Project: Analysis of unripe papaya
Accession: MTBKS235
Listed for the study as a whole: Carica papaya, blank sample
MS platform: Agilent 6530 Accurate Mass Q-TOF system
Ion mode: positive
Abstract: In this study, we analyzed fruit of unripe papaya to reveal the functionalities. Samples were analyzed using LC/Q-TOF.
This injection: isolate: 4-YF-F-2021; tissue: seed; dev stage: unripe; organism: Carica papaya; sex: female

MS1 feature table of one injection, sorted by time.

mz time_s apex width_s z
145.047 274 1.4e3 7 -
129.022 275 1.2e3 7 -
182.977 276 1.7e3 2 -
140.953 276 1.4e3 2 -
228.157 277 3.6e3 10 -
152.035 277 1.3e3 8 -
182.979 280 1.6e3 4 -
122.963 282 2.0e3 73 -
129.023 282 1.4e3 4 -
182.975 282 1.4e3 2 -
143.000 285 2.6e3 56 -
152.035 285 1.3e3 10 -
169.050 286 1.2e3 5 -
310.127 287 1.5e3 5 -
158.000 288 2.1e3 109 -
223.986 288 1.4e3 14 -
128.953 289 1.3e3 2 -
128.951 289 1.4e3 15 -
153.948 289 1.3e3 8 -
175.974 291 1.4e3 24 -
139.041 292 1.2e3 2 -
222.042 293 1.4e3 9 -
152.038 294 1.2e3 4 -
153.032 296 1.4e3 22 -
310.123 297 1.6e3 2 -
128.951 297 1.4e3 10 -
112.955 297 1.3e3 5 -
310.125 299 1.5e3 14 -
129.020 299 1.4e3 32 -
121.029 300 1.6e3 13 -
371.062 300 1.2e3 12 -
370.066 300 1.5e3 12 -
128.024 301 1.4e3 55 -
152.035 302 1.5e3 18 -
128.026 303 1.2e3 2 -
318.116 303 1.7e3 13 -
182.978 305 2.0e3 5 -
129.018 306 1.3e3 5 -
175.974 307 1.6e3 14 -
182.976 308 1.5e3 5 -
182.980 310 1.9e3 5 -
289.053 312 1.2e3 11 -
140.954 312 1.2e3 8 -
158.000 313 2.1e3 25 -
182.977 314 1.5e3 5 -
129.024 316 1.1e3 2 -
229.160 317 1.2e3 11 -
272.183 318 2.7e3 13 -
153.032 318 1.2e3 26 -
133.064 320 1.2e3 17 -
153.031 322 1.2e3 3 -
223.987 323 1.4e3 25 -
152.037 324 1.4e3 11 -
152.034 325 1.4e3 1 -
128.951 326 1.6e3 25 -
182.977 328 1.4e3 2 -
157.999 328 1.5e3 2 -
140.954 329 1.2e3 9 -
152.036 330 1.5e3 7 -
250.116 330 1.3e3 11 -
153.950 331 1.2e3 5 -
129.022 331 1.5e3 10 -
195.120 332 1.6e3 9 -
272.181 332 1.2e3 2 -
140.954 332 1.1e3 3 -
149.055 332 1.7e3 5 -
131.048 333 2.4e3 12 -
153.947 333 1.3e3 3 -
168.086 334 2.0e3 9 -
149.057 334 1.7e3 6 -
223.986 334 1.4e3 24 -
228.158 336 1.1e3 2 -
66.019 337 1.3e3 10 -
223.988 337 1.2e3 2 -
152.035 338 1.6e3 35 -
128.026 338 1.3e3 1 -
185.064 339 1.2e3 22 -
122.963 339 1.8e3 23 -
228.158 339 1.3e3 5 -
133.065 339 1.3e3 48 -
158.000 341 2.0e3 11 -
158.001 345 2.0e3 26 -
180.136 346 1.2e3 4 -
182.978 346 1.7e3 8 -
175.976 347 1.2e3 1 -
140.954 349 1.2e3 16 -
153.948 351 1.5e3 26 -
182.976 352 1.5e3 5 -
122.963 356 1.8e3 52 -
96.961 357 1.7e3 11 -
182.978 357 1.7e3 13 -
153.032 360 1.4e3 27 -
232.978 360 1.3e3 14 -
129.020 361 1.5e3 30 -
128.954 364 1.3e3 2 -
152.038 365 1.2e3 3 -
116.052 366 1.2e3 7 -
175.975 368 1.4e3 48 -
129.020 368 1.3e3 6 -
152.035 368 1.2e3 5 -
232.976 369 1.2e3 1 -
140.955 369 1.2e3 13 -
152.038 372 1.7e3 3 -
153.948 375 1.6e3 10 -
185.064 377 1.2e3 7 -
158.000 379 1.8e3 9 -
152.036 382 1.4e3 21 -
140.955 382 1.4e3 10 -
153.030 383 1.1e3 1 -
203.136 383 1.3e3 11 -
129.021 384 1.3e3 14 -
185.064 385 1.5e3 8 -
182.977 386 1.8e3 3 -
129.019 387 1.3e3 5 -
114.982 387 1.2e3 3 -
158.001 387 1.8e3 12 -
128.951 393 1.6e3 53 -
158.002 393 1.5e3 1 -
130.965 394 2.1e3 15 -
128.024 395 1.7e3 60 -
130.966 396 1.7e3 2 -
129.023 397 1.2e3 6 -
204.083 398 1.3e3 4 -
158.001 399 2.0e3 32 -
128.949 399 1.5e3 1 -
133.066 400 1.5e3 31 -
152.036 401 1.5e3 14 -
153.948 401 1.5e3 31 -
128.950 402 1.2e3 3 -
151.948 404 2.2e3 195 -
182.978 405 1.9e3 14 -
232.976 406 1.3e3 4 -
140.955 408 1.1e3 11 -
185.064 408 1.3e3 9 -
232.979 413 1.3e3 45 -
151.947 413 1.9e3 4 -
149.043 414 1.2e3 23 -
128.024 416 1.6e3 13 -
129.021 416 1.5e3 22 -
219.132 417 2.1e3 14 -
122.963 418 2.1e3 14 -
130.965 418 2.0e3 52 -
182.976 420 1.8e3 10 -
153.032 420 1.3e3 20 -
223.987 421 1.5e3 22 -
169.050 423 1.2e3 4 -
154.963 423 1.2e3 2 -
182.975 425 1.5e3 3 -
129.022 425 1.5e3 2 -
133.065 426 1.3e3 10 -
116.053 427 1.2e3 12 -
152.036 427 1.5e3 11 -
128.951 428 1.5e3 41 -
182.980 429 1.6e3 4 -
112.006 430 2.7e3 209 -
182.976 430 1.7e3 2 -
153.032 431 1.3e3 6 -
185.063 432 1.3e3 32 -
182.978 435 2.1e3 8 -
223.986 436 1.3e3 34 -
140.955 437 1.4e3 17 -
158.001 438 1.7e3 17 -
130.967 439 1.3e3 2 -
232.980 439 1.4e3 1 -
128.949 440 1.1e3 2 -
175.975 443 1.5e3 42 -
133.066 443 1.4e3 41 -
140.958 443 1.2e3 4 -
158.001 443 1.8e3 7 -
232.978 444 1.3e3 30 -
182.980 444 2.0e3 4 -
182.974 445 1.6e3 2 -
175.975 447 1.3e3 20 -
232.977 448 1.2e3 3 -
182.979 448 1.5e3 5 -
128.952 449 1.3e3 9 -
129.021 450 1.4e3 26 -
153.032 451 1.2e3 11 -
182.975 452 1.4e3 1 -
129.024 454 1.4e3 2 -
66.019 454 1.2e3 20 -
158.001 455 1.8e3 7 -
185.064 455 1.2e3 10 -
128.950 455 1.4e3 5 -
116.052 456 1.2e3 41 -
136.093 457 1.5e3 8 -
129.021 458 1.7e3 7 -
140.954 458 1.4e3 24 -
128.024 458 1.5e3 33 -
130.967 459 1.6e3 3 -
185.063 462 1.2e3 14 -
130.965 462 1.8e3 14 -
153.948 462 1.8e3 91 -
182.976 462 1.6e3 8 -
169.053 464 1.2e3 6 -
152.035 464 1.7e3 48 -
129.020 466 1.2e3 4 -
182.978 466 1.7e3 4 -
149.045 467 1.2e3 3 -
182.976 470 1.9e3 4 -
